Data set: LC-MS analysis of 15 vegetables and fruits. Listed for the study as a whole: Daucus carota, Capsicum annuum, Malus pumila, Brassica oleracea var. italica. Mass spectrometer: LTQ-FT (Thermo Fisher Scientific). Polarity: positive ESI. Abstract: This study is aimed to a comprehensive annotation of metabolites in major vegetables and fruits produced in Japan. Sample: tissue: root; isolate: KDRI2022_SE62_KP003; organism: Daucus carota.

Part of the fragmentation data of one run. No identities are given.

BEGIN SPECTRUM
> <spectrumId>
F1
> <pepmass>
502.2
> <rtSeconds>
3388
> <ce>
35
    Peak m/z    INTENSITY
       162.8            7
       197.3           14
       249.2           12
       272.0            9
       272.9            9
       276.1           27
       312.0           15
       339.6           16
       342.2           15
       350.4           14
       358.0           20
       359.7           18
       361.4            9
       416.3            8
       423.2           14
       440.4           12
       453.4           10
       454.3           12
       455.7           30
       458.4           29
       461.5           18
       466.0           34
       470.5           16
       481.9            9
       483.9          100
       484.6           90
       485.3           19
       492.8            8
END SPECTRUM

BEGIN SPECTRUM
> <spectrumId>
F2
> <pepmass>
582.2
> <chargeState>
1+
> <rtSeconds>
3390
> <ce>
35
    Peak m/z    INTENSITY
       221.9            7
       257.2            9
       288.2            9
       305.2            8
       307.1            7
       313.0            7
       314.3           13
       332.2            9
       342.2            7
       350.3           12
       379.2            7
       400.0           10
       417.3           27
       418.2           20
       426.3            9
       435.1           70
       436.3           38
       453.2           73
       454.2           39
       489.2            8
       490.4            7
       507.2           36
       508.3           19
       528.4            8
       546.2           26
       547.3           14
       564.2          100
       565.2           77
END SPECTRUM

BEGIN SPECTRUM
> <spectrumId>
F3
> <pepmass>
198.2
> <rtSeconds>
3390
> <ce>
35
    Peak m/z    INTENSITY
        66.9           14
        68.9           52
        70.9           15
        72.0           18
        78.8           32
        80.9           36
        82.9           89
        85.0           10
        86.0           18
        92.9           46
        94.9           60
        97.0          100
        99.9           22
       106.9           47
       108.9            8
       110.9           40
       114.0           30
       120.9           60
       124.2           12
       125.0           17
       128.0           31
       135.1           16
       138.0           10
       139.1            9
       142.1            8
       156.0           12
       163.1            9
       180.0           34
END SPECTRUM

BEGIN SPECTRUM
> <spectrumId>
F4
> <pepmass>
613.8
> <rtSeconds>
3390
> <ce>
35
    Peak m/z    INTENSITY
       329.0           28
       355.2           18
       357.1           26
       376.4           19
       386.3           35
       425.5           19
       433.1           16
       435.2           50
       436.2           44
       439.1           18
       449.4           55
       453.2           22
       466.0           22
       467.3          100
       485.0           82
       525.4           33
       533.8           16
       538.4           47
       539.4           18
       540.2           16
       555.3           17
       562.2           28
       564.2           69
       569.9           50
       582.2           62
       591.8           52
       595.0           43
       596.2           79
END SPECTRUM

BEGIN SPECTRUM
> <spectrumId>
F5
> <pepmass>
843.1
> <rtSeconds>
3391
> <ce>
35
    Peak m/z    INTENSITY
       259.6           15
       318.1           35
       372.9           15
       398.4           30
       450.0           68
       491.0           53
       571.3           16
       583.4           12
       680.2           69
       722.6          100
       736.6           21
       777.9          100
       811.6           31
       825.1           44
END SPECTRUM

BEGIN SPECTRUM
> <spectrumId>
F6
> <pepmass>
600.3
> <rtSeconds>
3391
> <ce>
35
    Peak m/z    INTENSITY
       245.1           23
       289.2            5
       293.1            4
       307.6           12
       317.2            4
       325.1           19
       343.2           11
       417.2            5
       435.3           22
       453.2           44
       454.3           10
       471.1           61
       472.2           11
       507.6            5
       525.3           15
       537.3            6
       564.4           10
       582.1          100
       583.2            7
END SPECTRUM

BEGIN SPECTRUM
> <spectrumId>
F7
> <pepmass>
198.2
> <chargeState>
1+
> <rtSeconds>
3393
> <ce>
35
    Peak m/z    INTENSITY
        66.8           15
        68.9           34
        70.8           14
        71.9           17
        78.8           26
        80.8           52
        82.9          100
        84.9            8
        85.9           22
        92.9           38
        94.9           44
        96.9           91
       100.0           33
       106.9           52
       108.9           11
       110.9           47
       114.0           31
       121.0           44
       124.9           24
       128.1           29
       134.9           17
       138.0            9
       139.0           12
       141.9            9
       156.0           14
       163.1           14
       170.0            7
       180.1           34
END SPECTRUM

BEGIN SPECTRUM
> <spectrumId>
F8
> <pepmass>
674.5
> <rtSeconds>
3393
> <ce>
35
    Peak m/z    INTENSITY
       270.4           13
       288.9            9
       318.0            8
       319.2           16
       371.3           12
       431.2           18
       449.8           10
       464.0           26
       476.0            7
       480.9            8
       517.2           10
       532.1           27
       537.3            8
       548.9           16
       589.0           13
       589.7           10
       612.5           10
       625.8           13
       627.8           20
       638.2            8
       639.1           18
       641.4           40
       656.3          100
       657.4           27
       669.0           18
END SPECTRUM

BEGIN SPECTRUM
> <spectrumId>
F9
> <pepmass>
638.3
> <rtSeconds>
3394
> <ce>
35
    Peak m/z    INTENSITY
       311.1            8
       360.0           30
       433.3            6
       473.1          100
       491.3            5
       494.4            8
       564.3            5
       620.2           35
END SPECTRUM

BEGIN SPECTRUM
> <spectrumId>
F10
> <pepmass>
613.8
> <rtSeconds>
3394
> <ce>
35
    Peak m/z    INTENSITY
       193.1           10
       224.9           19
       278.4           10
       295.2           14
       325.2           27
       355.2           13
       371.2           17
       417.3           26
       433.4           15
       435.2           27
       451.3           20
       453.2           18
       467.3           34
       482.0           11
       485.0           60
       493.4           12
       515.5           13
       519.2           10
       539.2           48
       551.2           11
       552.1           13
       564.3          100
       567.9           18
       573.2           16
       577.6           18
       582.4           29
       595.0           68
       596.2           50
END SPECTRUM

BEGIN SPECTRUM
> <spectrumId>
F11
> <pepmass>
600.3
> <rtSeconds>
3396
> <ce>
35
    Peak m/z    INTENSITY
       179.0            7
       245.1           15
       275.1            8
       293.1           13
       300.3            4
       307.2            6
       308.1           10
       313.0            4
       325.2           28
       343.1           12
       368.3            8
       397.2            4
       435.2           55
       453.2           49
       454.3           10
       471.2          100
       472.1           16
       525.2           20
       564.2           12
       582.2           65
END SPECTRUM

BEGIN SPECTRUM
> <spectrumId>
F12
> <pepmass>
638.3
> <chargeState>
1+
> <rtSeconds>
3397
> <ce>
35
    Peak m/z    INTENSITY
       277.0            5
       360.0           15
       362.1            4
       462.2            6
       473.0          100
       505.4            4
       565.1            4
       580.6            5
       620.0           14
       621.1            7
       638.4            8
END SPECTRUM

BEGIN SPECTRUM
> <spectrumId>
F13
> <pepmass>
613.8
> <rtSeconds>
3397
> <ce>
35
    Peak m/z    INTENSITY
       251.4           11
       265.1            8
       275.2           10
       283.1            8
       285.1           13
       291.3            9
       307.2            9
       417.4           14
       429.0           18
       435.3           58
       449.4           26
       465.1           12
       467.3           98
       484.3           14
       495.0           18
       496.0           11
       539.2           16
       555.6            8
       563.8           17
       564.4           38
       565.2           14
       577.3           10
       578.6           18
       582.5           14
       595.2          100
       596.3           33
       604.2            9
       613.6           18
END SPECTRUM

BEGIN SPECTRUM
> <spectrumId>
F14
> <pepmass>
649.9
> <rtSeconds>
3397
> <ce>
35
    Peak m/z    INTENSITY
       220.9           21
       449.6           32
       452.2            9
       475.3           39
       480.4           34
       487.6           23
       489.9           34
       502.6           19
       520.3           94
       524.2           10
       547.6           60
       586.5           34
       604.5           33
       605.9           34
       609.0           19
       610.9           61
       614.3           44
       620.2           41
       629.4           53
       631.0           67
       632.0           53
       633.0          100
END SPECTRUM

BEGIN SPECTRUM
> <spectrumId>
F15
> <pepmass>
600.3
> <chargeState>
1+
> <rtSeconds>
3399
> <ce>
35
    Peak m/z    INTENSITY
       245.0           13
       263.3            9
       292.9            6
       312.9            5
       325.2           19
       343.3            9
       368.4            5
       435.3           38
       453.2           55
       454.0            5
       471.2          100
       472.1           10
       507.3            6
       525.3           25
       564.2           16
       570.2            5
       582.3           70
END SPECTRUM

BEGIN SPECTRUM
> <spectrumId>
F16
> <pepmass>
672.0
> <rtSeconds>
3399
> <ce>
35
    Peak m/z    INTENSITY
       202.9           43
       217.9           36
       271.3           69
       349.1           32
       385.1           69
       411.0           52
       423.2           31
       438.2           33
       464.1           64
       469.3           39
       471.3           62
       473.0           30
       490.9           41
       503.2           36
       506.1           28
       509.4           27
       525.2           31
       530.0           81
       532.9           27
       546.0           36
       573.9           28
       596.3           67
       602.0           56
       617.8           46
       626.6           31
       629.7           56
       653.4          100
       654.3           57
END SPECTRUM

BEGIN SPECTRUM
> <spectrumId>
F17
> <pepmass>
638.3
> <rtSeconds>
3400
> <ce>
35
    Peak m/z    INTENSITY
       221.4            6
       360.1           13
       413.1            4
       445.2            6
       462.3            5
       464.3            5
       473.0          100
       592.2            6
       594.4            5
       620.1           19
END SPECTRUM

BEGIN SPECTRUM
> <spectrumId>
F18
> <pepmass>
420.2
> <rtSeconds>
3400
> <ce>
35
    Peak m/z    INTENSITY
       137.0           26
       211.1            5
       230.9           17
       248.4           21
       249.0           89
       255.2            6
       284.1          100
       296.3            4
       334.3            6
       339.1           12
       349.1            6
       353.3            4
       357.2           68
       359.9            6
       366.3            6
       367.1           23
       371.1           16
       375.5           11
       380.8            7
       384.8           38
       401.6            4
       402.3           20
       403.1            7
END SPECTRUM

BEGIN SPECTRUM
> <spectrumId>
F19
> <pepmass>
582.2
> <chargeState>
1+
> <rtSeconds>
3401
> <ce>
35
    Peak m/z    INTENSITY
       245.0            9
       259.2            5
       269.1            9
       287.1            6
       309.3            7
       311.2            8
       315.2            4
       316.3            5
       327.1            9
       352.0            6
       419.2           43
       420.3            6
       436.7           34
       437.3           75
       438.2            7
       454.1           10
       455.2           93
       491.3            6
       509.3           26
       548.2            7
       565.5           28
       566.2          100
END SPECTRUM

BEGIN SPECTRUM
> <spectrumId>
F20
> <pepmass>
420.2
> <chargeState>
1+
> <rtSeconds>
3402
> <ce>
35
    Peak m/z    INTENSITY
       137.0           15
       230.9            7
       249.1           38
       266.3            6
       284.0          100
       339.2           15
       357.1           33
       367.1            8
       371.1            7
       385.0           30
       402.2           11
       403.1            7
END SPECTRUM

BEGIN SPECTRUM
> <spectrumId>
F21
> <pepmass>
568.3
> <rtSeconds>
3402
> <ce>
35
    Peak m/z    INTENSITY
       198.8            5
       261.0            5
       274.1          100
       277.2           34
       285.9            5
       336.1            5
       379.5            8
       381.5            7
       388.5            9
       389.5            5
       404.3            7
       421.2           33
       439.1           42
       475.1           12
       493.3           22
       504.9            6
       532.1           11
       550.1           45
       555.0            5
       556.2            9
       557.2            4
       558.4            5
END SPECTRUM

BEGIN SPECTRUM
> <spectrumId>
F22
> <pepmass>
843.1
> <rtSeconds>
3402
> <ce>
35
    Peak m/z    INTENSITY
       338.0           32
       465.1           29
       531.2           38
       617.0           52
       620.2           18
       686.6           83
       688.5           21
       739.3          100
       740.4           80
       746.7           58
       755.2           40
       761.1           23
       799.6           38
       807.0           55
       807.8           54
       811.0           70
       821.0           22
       824.6           35
       825.4           24
END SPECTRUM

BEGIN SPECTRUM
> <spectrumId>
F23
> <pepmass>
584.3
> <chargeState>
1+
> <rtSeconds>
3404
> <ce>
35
    Peak m/z    INTENSITY
       245.1           13
       259.3            7
       269.1           11
       285.1            5
       287.0            5
       293.2            6
       309.2           12
       311.0           13
       327.1           11
       381.1            7
       418.5            9
       419.3           32
       436.6           11
       437.3           71
       438.3           16
       454.5            7
       455.2           73
       456.1            6
       491.1           14
       509.3           38
       539.5           11
       548.2            6
       565.4           10
       566.2          100
END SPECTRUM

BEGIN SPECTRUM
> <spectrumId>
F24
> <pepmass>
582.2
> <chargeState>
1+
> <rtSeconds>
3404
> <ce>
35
    Peak m/z    INTENSITY
       257.2            5
       274.1            5
       285.0           16
       309.2           33
       332.2           10
       350.3            7
       389.2            8
       417.3           27
       435.2           88
       453.2           55
       507.2           17
       546.2            5
       564.2          100
       565.2            5
END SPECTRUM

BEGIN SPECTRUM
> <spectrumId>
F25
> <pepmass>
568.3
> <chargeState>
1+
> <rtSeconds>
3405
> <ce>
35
    Peak m/z    INTENSITY
       199.1           10
       201.9            5
       274.1          100
       277.1           30
       328.3            5
       388.7            5
       389.9            5
       395.3            5
       421.3           20
       439.0           30
       461.5            4
       465.4            6
       493.3           27
       494.8            4
       518.6            6
       532.2           18
       549.7            8
       550.3           33
END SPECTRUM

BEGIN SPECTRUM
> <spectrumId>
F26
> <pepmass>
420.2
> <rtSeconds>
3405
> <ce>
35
    Peak m/z    INTENSITY
       137.0           26
       230.9           10
       248.9           74
       266.1            4
       284.1          100
       330.3            7
       335.2            7
       339.3           12
       355.4            7
       356.3            5
       357.2           28
       367.1           12
       371.3            6
       375.0            7
       385.0           22
       401.5            6
       402.3           21
       410.5            7
END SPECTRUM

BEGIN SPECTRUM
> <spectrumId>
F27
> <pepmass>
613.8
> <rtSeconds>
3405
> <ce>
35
    Peak m/z    INTENSITY
       240.9           11
       284.9           20
       307.0           21
       308.4           11
       374.3           16
       397.5           19
       417.2           52
       435.3          100
       442.4           34
       455.1           11
       467.1           77
       475.8           18
       485.2           52
       487.8           14
       507.5           11
       521.8           15
       523.5           12
       538.5           19
       539.5           62
       550.9           21
       554.4           30
       564.2           91
       569.2           16
       582.3           88
       587.3           15
       593.2           11
       595.3           68
       596.4           39
END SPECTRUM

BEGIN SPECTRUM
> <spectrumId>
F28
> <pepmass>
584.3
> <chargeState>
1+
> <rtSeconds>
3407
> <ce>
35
    Peak m/z    INTENSITY
       245.0           13
       259.1            6
       269.1            7
       277.2            6
       285.1            7
       287.1            4
       290.8            6
       308.3            7
       309.1           15
       310.3            4
       311.1            8
       327.1           11
       418.2            5
       419.2           17
       437.1          100
       438.2           15
       454.2            5
       455.2           71
       491.3           16
       509.3           27
       539.5            6
       548.2            9
       565.5           22
       566.2           59
END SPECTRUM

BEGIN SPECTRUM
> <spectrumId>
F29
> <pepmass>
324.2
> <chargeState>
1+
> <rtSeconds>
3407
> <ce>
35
    Peak m/z    INTENSITY
       268.1          100
END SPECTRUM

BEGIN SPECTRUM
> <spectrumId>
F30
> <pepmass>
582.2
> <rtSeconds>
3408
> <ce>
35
    Peak m/z    INTENSITY
       266.9            5
       285.1           28
       308.4            4
       309.4           25
       332.0            7
       389.3            4
       417.3           34
       435.2           65
       453.2           42
       507.1           24
       507.9            5
       564.2          100
       565.2            6
END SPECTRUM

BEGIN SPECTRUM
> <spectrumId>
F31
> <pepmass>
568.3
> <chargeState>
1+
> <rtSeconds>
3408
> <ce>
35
    Peak m/z    INTENSITY
       274.1          100
       277.2           38
       300.4            4
       390.4            4
       403.2            8
       404.2            6
       420.4            5
       421.1           32
       435.2            9
       439.1           49
       487.9           11
       493.2           29
       494.1            9
       514.8            5
       532.2           24
       550.0           50
       555.2            7
END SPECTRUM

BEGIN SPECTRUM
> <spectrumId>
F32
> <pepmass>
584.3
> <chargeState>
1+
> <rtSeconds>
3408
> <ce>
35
    Peak m/z    INTENSITY
       206.1            5
       245.2           13
       266.8            7
       269.2            9
       277.3           19
       285.3            6
       287.1            6
       291.1            6
       293.1            8
       294.1            6
       309.1           11
       310.0            9
       311.1           15
       328.0            6
       419.2           19
       420.3            8
       437.3           89
       438.2           77
       439.2           19
       455.1          100
       456.1           72
       492.3           18
       509.4           18
       510.3           32
       549.0           11
       566.1           64
       567.2           99
       568.1            9
END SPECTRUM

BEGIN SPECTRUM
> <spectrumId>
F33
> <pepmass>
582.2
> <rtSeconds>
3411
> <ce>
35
    Peak m/z    INTENSITY
       179.0            4
       267.0            9
       285.1           15
       291.2            5
       309.1           15
       332.1            6
       337.5            8
       360.0            6
       389.2            6
       416.5            6
       417.3           41
       435.2           80
       436.1            9
       440.3            5
       453.2           45
       507.3           32
       546.4            6
       564.2          100
END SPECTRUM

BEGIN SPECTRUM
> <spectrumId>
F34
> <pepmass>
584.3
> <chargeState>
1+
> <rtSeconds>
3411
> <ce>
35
    Peak m/z    INTENSITY
       226.1            7
       245.1           31
       269.1            6
       270.2            7
       292.1            6
       294.2            7
       309.2            9
       310.1            7
       311.0            9
       312.1           11
       327.0            7
       335.2           10
       381.1            6
       419.2           11
       420.3           16
       425.2            5
       437.2           78
       438.2          100
       439.2           13
       455.1           78
       456.2           50
       491.4            7
       492.3            6
       509.3           18
       510.3           17
       549.2           10
       566.2           74
       567.2           69
END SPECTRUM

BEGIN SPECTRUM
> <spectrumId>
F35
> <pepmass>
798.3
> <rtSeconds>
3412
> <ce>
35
    Peak m/z    INTENSITY
       275.2            8
       525.3            7
       576.2           13
       594.2            8
       651.3           77
       668.7           12
       669.3          100
       723.0            9
END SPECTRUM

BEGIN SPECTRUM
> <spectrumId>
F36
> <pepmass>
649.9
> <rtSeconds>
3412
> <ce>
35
    Peak m/z    INTENSITY
       259.1           23
       265.9           45
       323.4           49
       343.2           10
       346.0           12
       350.8           43
       396.1           39
       401.5           36
       402.1           57
       448.0           19
       503.1           37
       515.4           31
       517.4           23
       520.5           68
       524.0           26
       547.2            9
       559.8           81
       580.8           87
       583.4           18
       585.9           16
       589.8           78
       605.4           83
       613.6           28
       615.1           13
       631.3          100
       632.3           24
END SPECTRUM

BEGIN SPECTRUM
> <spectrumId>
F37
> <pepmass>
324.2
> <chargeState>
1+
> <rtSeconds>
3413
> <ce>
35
    Peak m/z    INTENSITY
       268.1          100
END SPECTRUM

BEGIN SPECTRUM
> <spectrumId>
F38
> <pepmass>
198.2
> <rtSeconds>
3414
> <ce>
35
    Peak m/z    INTENSITY
        66.9           16
        68.9           41
        70.9           13
        71.8           16
        78.9           23
        80.9           46
        82.9          100
        85.9           18
        93.0           42
        95.0           41
        97.0           83
        99.9           36
       107.0           51
       108.9           13
       109.9           11
       110.9           27
       113.9           25
       121.0           49
       124.1            8
       125.0           19
       128.0           38
       135.1           12
       138.0            9
       139.0           10
       156.0            8
       163.1           16
       180.1           39
       181.1           10
END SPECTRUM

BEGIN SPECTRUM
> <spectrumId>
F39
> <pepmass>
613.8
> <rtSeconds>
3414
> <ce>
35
    Peak m/z    INTENSITY
       210.3           17
       266.1           15
       270.3           12
       331.2           12
       364.4           16
       409.3           27
       435.3           81
       441.1           14
       449.3           67
       451.4           26
       453.2           12
       467.1           72
       484.1           13
       485.2           12
       489.1           14
       502.4           24
       515.1           29
       519.2           20
       526.2           14
       539.2          100
       556.9           20
       564.2           46
       567.2           43
       570.0           16
       582.2           69
       585.4           16
       595.4           56
       596.1           66
END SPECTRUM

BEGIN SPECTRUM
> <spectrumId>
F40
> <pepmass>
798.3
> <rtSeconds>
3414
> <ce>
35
    Peak m/z    INTENSITY
       317.2            6
       525.0            4
       576.3           10
       594.2           10
       651.3          100
       669.2           83
       705.2            5
       723.1           10
       780.3           11
END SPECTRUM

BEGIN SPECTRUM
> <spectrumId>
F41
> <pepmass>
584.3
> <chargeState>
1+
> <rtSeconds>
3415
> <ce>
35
    Peak m/z    INTENSITY
       245.0           19
       269.0           18
       269.9            7
       291.2            8
       308.0            8
       309.2           16
       310.1            9
       311.1           10
       327.1            9
       352.3            8
       419.3           11
       420.3           27
       421.3            8
       437.2           99
       438.2           87
       439.3           14
       455.2           86
       456.3           74
       491.6           21
       492.5            6
       509.4           20
       510.3           25
       538.9            8
       540.5            7
       548.7           12
       549.4            9
       566.4          100
       567.2           74
END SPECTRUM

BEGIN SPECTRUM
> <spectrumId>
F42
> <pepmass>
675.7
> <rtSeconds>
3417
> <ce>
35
    Peak m/z    INTENSITY
       297.0           23
       315.0           45
       315.6           37
       373.0           18
       410.0           15
       410.9           52
       429.3           21
       442.4           47
       513.6           23
       531.9           19
       541.0           25
       549.9           17
       551.0           43
       579.1           14
       603.0           16
       603.6           23
       615.5           41
       617.3           44
       627.4           32
       631.1           23
       635.2           53
       638.4           56
       639.4          100
       643.3           70
       648.1           15
       657.2           40
       658.3           55
END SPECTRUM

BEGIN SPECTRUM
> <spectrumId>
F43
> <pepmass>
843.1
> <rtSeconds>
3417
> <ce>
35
    Peak m/z    INTENSITY
       605.7           19
       607.3           10
       611.1            7
       721.8           36
       751.4           32
       779.1           13
       785.4           52
       796.7           30
       820.8          100
       823.9           75
END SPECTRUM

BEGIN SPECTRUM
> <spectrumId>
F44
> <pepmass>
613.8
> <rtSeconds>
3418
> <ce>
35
    Peak m/z    INTENSITY
       307.5           28
       357.2           12
       417.4           14
       435.4           53
       448.7           25
       449.5           12
       453.0           27
       465.2           16
       467.2          100
       485.3           17
       509.1           16
       517.3           12
       523.2           23
       539.2           62
       551.9           17
       553.1           19
       555.3           16
       560.4           16
       564.3           84
       567.0           21
       569.0           12
       570.2           11
       581.6           21
       582.3           89
       595.2           53
       595.8           41
       596.5           45
       600.5           14
END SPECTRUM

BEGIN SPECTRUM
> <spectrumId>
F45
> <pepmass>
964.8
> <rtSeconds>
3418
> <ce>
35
    Peak m/z    INTENSITY
       548.0           14
       558.5           15
       640.7           37
       645.8           27
       680.6           41
       699.3           78
       806.5           67
       936.5           25
       947.8          100
END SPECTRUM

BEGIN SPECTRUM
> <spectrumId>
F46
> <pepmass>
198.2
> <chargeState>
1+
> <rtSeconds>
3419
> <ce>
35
    Peak m/z    INTENSITY
        66.9           12
        68.9           56
        70.8           10
        72.0           18
        78.9           18
        80.9           60
        83.0          100
        84.9           11
        86.0           22
        92.9           49
        94.9           53
        96.2           15
        96.9           85
        99.9           34
       106.9           82
       110.0           12
       111.0           44
       114.0           42
       121.0           61
       125.0           20
       128.0           27
       135.0           18
       139.1           13
       156.2           12
       156.9           10
       163.1           14
       180.1           36
       181.1           12
END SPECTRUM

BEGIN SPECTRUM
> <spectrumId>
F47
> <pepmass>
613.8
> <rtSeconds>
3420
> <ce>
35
    Peak m/z    INTENSITY
       274.0            8
       285.1           23
       308.0            8
       325.0           10
       339.3           13
       341.3           10
       435.4           48
       449.3           22
       453.3           37
       466.4            9
       467.3           61
       469.3           17
       471.2            9
       484.3           20
       485.3           50
       486.1            9
       507.4           13
       521.6            8
       538.3           11
       539.3           16
       551.6           12
       555.1           20
       564.2          100
       566.1            9
       582.1           27
       594.9           33
       595.8           34
       596.4           22
END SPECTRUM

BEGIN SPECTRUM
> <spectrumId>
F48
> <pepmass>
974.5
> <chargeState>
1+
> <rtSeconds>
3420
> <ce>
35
    Peak m/z    INTENSITY
       579.6          100
       616.2           26
       632.1           17
       650.4           16
       936.8           38
       938.0           56
       949.9           46
       951.0           74
       956.1           53
END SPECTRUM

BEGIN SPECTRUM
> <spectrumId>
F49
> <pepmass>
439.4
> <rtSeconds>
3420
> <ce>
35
    Peak m/z    INTENSITY
       191.1          100
       201.1            5
       203.2           34
       205.2            8
       217.2            7
       231.1            4
       245.2            7
       249.0           14
       381.3            4
       393.2           14
       421.2           23
       422.1            6
       430.7            6
END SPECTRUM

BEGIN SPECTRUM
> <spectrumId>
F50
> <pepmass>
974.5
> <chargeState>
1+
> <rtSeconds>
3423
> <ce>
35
    Peak m/z    INTENSITY
       778.3           13
       780.3           21
       875.7          100
       879.1           17
       928.6           14
       937.2           66
       946.9           24
       974.7           59
END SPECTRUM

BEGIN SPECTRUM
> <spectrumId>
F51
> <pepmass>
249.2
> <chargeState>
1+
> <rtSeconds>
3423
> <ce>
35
    Peak m/z    INTENSITY
       100.9            6
       114.9           33
       116.9           15
       172.9          100
       174.9           10
       203.1            4
       231.0           25
END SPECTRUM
